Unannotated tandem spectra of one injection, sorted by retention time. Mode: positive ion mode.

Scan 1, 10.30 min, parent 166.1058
strong (>30%): 125.0769 124.0873
medium (5-30%): 149.0819 148.0912 124.0273 123.0896 122.8506 112.1030 107.0580

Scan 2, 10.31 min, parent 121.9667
strong (>30%): 122.0957 121.9647
medium (5-30%): 122.0637 121.9434 120.9640

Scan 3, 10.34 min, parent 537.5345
strong (>30%): 537.5297 282.2796
medium (5-30%): 515.0153 496.1017 399.9382 336.9892 336.9355 300.8929 300.3104 299.3104 283.7488 283.2777 281.2962 265.0317 263.9536 256.2632 147.0202 90.9762

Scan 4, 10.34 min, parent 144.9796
strong (>30%): 121.9664
medium (5-30%): 144.9820 131.9620 123.9642
weak (<5%): 122.9612 85.0438

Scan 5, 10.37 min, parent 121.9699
strong (>30%): 103.9604 81.0460

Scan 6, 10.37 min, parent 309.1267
strong (>30%): 309.1308
medium (5-30%): 306.7700 243.9689 240.9697 226.9516 213.9810 173.9843 107.9658 81.0313

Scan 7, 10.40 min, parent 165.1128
strong (>30%): 165.1133 124.0864
medium (5-30%): 148.0853 125.0458 122.9371 121.0707 108.0817
weak (<5%): 125.0730 108.0401 107.0611 80.9408

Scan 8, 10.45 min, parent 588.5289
strong (>30%): 588.5321
weak (<5%): 586.5345 585.5321 568.5444 559.1112 516.9164 494.9209 411.2667 286.9034 244.9245 243.9454 221.1147 191.0199 182.8995 171.0391 153.1661 133.9855 90.9772

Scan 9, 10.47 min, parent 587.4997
strong (>30%): 587.5035
medium (5-30%): 584.8917 475.9942 451.0111 368.9544 352.8917 319.0096 317.0035 305.2234 234.0386 233.0281 226.9522 217.8682 216.9290 195.9751 189.1235 189.0539 101.0684

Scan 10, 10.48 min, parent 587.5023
strong (>30%): 587.5083
medium (5-30%): 585.4945 583.8981
weak (<5%): 585.3425 518.9523 501.1258 494.9035 434.8589 334.2447 331.0056 305.2412 300.1032 214.1615 195.9736 184.9640 123.0454 99.0776 90.9757

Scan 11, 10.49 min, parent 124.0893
strong (>30%): 124.0872
weak (<5%): 121.9556 121.0660 83.0623 82.0641

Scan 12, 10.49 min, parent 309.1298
strong (>30%): 309.1310
medium (5-30%): 307.1881 270.2754 263.9517 263.1281 247.1677 189.0792 179.0690 106.9440 80.9501
weak (<5%): 307.1295 242.9206 223.1021 172.9817

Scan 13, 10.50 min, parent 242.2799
strong (>30%): 189.8620 186.2214 184.0950 174.9397 158.9607 141.1692 107.9701 90.9753 85.1054
medium (5-30%): 239.7831 227.1162 198.1053 195.9700

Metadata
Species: Homo sapiens
MS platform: impact
Study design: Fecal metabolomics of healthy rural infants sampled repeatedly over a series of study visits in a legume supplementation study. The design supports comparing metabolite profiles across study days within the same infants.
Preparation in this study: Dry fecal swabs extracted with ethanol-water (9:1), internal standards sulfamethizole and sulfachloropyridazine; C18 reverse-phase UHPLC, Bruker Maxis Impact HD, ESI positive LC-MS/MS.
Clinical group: healthy
Extract: ethanol-water (9:1)
Material: feces
Time: day 12
Method: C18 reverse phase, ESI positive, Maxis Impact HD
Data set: Malawi Legume Study
